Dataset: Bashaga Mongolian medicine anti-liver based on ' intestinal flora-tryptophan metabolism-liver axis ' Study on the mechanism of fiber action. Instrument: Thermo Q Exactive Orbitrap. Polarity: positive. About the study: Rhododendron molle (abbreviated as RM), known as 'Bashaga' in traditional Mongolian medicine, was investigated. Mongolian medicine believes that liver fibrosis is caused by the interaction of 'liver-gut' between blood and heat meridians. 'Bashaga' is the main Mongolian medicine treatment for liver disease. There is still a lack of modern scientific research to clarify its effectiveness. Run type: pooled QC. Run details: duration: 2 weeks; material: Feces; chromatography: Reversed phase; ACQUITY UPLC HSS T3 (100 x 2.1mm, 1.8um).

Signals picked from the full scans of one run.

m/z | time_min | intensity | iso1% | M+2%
441.2977 | 9.60 | 1.3e6 | 36 | -
407.3337 | 9.60 | 6.6e5 | - | -
419.3521 | 9.60 | 5.7e5 | - | -
435.3466 | 9.60 | 4.0e5 | - | -
281.2476 | 9.63 | 2.3e6 | - | -
429.3191 | 9.63 | 2.1e6 | - | -
384.2414 | 9.63 | 1.8e6 | - | -
206.1060 | 9.63 | 1.7e6 | - | -
246.1321 | 9.63 | 1.3e6 | - | -
188.0006 | 9.63 | 1.3e6 | - | -
161.1326 | 9.63 | 1.1e6 | - | -
495.3087 | 9.63 | 1.1e6 | - | -
205.1058 | 9.63 | 1.0e6 | - | -
380.3372 | 9.63 | 9.3e5 | - | -
175.1484 | 9.63 | 9.1e5 | - | -
461.2880 | 9.63 | 9.0e5 | 46 | -
165.1640 | 9.63 | 7.8e5 | - | -
437.3029 | 9.63 | 7.3e5 | - | -
415.3210 | 9.63 | 6.1e5 | - | -
135.1170 | 9.63 | 6.0e5 | - | -
401.3417 | 9.63 | 5.9e5 | - | -
186.2220 | 9.63 | 5.3e5 | - | -
419.3250 | 9.67 | 2.2e6 | - | -
303.2320 | 9.67 | 1.9e6 | - | -
379.2845 | 9.67 | 1.7e6 | 26 | -
385.2927 | 9.67 | 1.7e6 | - | -
570.4213 | 9.67 | 1.6e6 | 32 | -
341.2664 | 9.67 | 1.6e6 | - | -
265.2527 | 9.67 | 1.3e6 | - | -
319.2844 | 9.67 | 1.2e6 | - | -
363.3105 | 9.67 | 1.2e6 | - | -
398.2418 | 9.67 | 9.1e5 | - | -
267.6456 | 9.67 | 9.0e5 | - | -
411.2871 | 9.67 | 8.8e5 | - | -
455.3144 | 9.67 | 8.6e5 | - | -
163.1482 | 9.67 | 7.5e5 | - | -
397.3427 | 9.67 | 7.2e5 | - | -
123.1172 | 9.67 | 5.6e5 | - | -
371.2944 | 9.67 | 5.0e5 | - | -
174.9569 | 9.67 | 5.0e5 | - | -
121.1015 | 9.67 | 4.9e5 | - | -
511.1298 | 9.67 | 4.6e5 | - | -
863.5265 | 9.67 | 4.2e5 | - | -
464.2846 | 9.67 | 3.9e5 | - | -
215.9835 | 9.67 | 3.3e5 | - | -
465.1652 | 9.67 | 2.9e5 | - | -
282.2793 | 9.67 | 2.8e5 | - | -
525.3401 | 9.70 | 2.3e6 | - | -
739.5290 | 9.70 | 8.3e5 | - | -
531.3498 | 9.70 | 7.9e5 | - | -
791.5234 | 9.70 | 7.7e5 | 78 | -
857.5628 | 9.70 | 4.4e5 | 102 | -
468.3542 | 9.70 | 3.7e5 | - | -
508.3761 | 9.70 | 3.5e5 | - | -
368.4253 | 9.70 | 3.3e5 | - | -
855.4600 | 9.70 | 3.3e5 | - | -
499.3413 | 9.70 | 2.7e5 | - | -
689.1188 | 9.70 | 2.4e5 | - | -
409.3468 | 9.74 | 2.1e6 | 34 | -
421.3104 | 9.74 | 1.8e6 | 28 | -
269.2475 | 9.74 | 1.3e6 | - | -
110.5221 | 9.74 | 1.1e6 | - | -
459.3455 | 9.74 | 1.1e6 | - | -
813.5368 | 9.74 | 1.0e6 | 55 | -
629.4390 | 9.74 | 1.0e6 | - | -
835.5501 | 9.74 | 9.1e5 | 69 | -
937.1116 | 9.74 | 8.5e5 | - | -
769.5097 | 9.74 | 6.3e5 | 92 | -
794.0005 | 9.74 | 6.1e5 | 61 | -
627.4229 | 9.74 | 5.9e5 | - | -
501.3562 | 9.74 | 5.5e5 | - | -
939.0879 | 9.74 | 5.4e5 | 64 | -
959.1247 | 9.74 | 5.4e5 | 70 | -
833.4792 | 9.74 | 5.1e5 | - | -
119.0860 | 9.74 | 5.1e5 | - | -
201.2353 | 9.74 | 5.0e5 | - | -
879.5746 | 9.74 | 4.9e5 | - | -
816.0144 | 9.74 | 4.4e5 | - | -
395.2946 | 9.74 | 4.1e5 | - | -
725.9860 | 9.74 | 4.0e5 | - | -
980.6361 | 9.74 | 4.0e5 | - | -
703.4710 | 9.74 | 4.0e5 | - | -
674.7787 | 9.74 | 3.8e5 | - | -
838.5283 | 9.74 | 3.3e5 | - | -
661.4647 | 9.74 | 3.3e5 | - | -
630.4169 | 9.74 | 2.9e5 | - | -
371.2406 | 9.74 | 2.8e5 | - | -
445.2775 | 9.74 | 2.0e5 | - | -
484.4113 | 9.77 | 2.2e6 | - | -
207.1745 | 9.77 | 1.8e6 | - | -
457.3678 | 9.77 | 1.7e6 | - | -
203.1796 | 9.77 | 1.6e6 | - | -
313.2528 | 9.77 | 1.5e6 | - | -
417.2437 | 9.77 | 1.5e6 | 48 | -
631.4545 | 9.77 | 1.5e6 | 37 | -
663.4807 | 9.77 | 1.5e6 | - | -
425.3417 | 9.77 | 1.4e6 | - | -
480.3840 | 9.77 | 1.4e6 | - | -
337.1472 | 9.77 | 1.1e6 | - | -
201.1639 | 9.77 | 1.1e6 | - | -
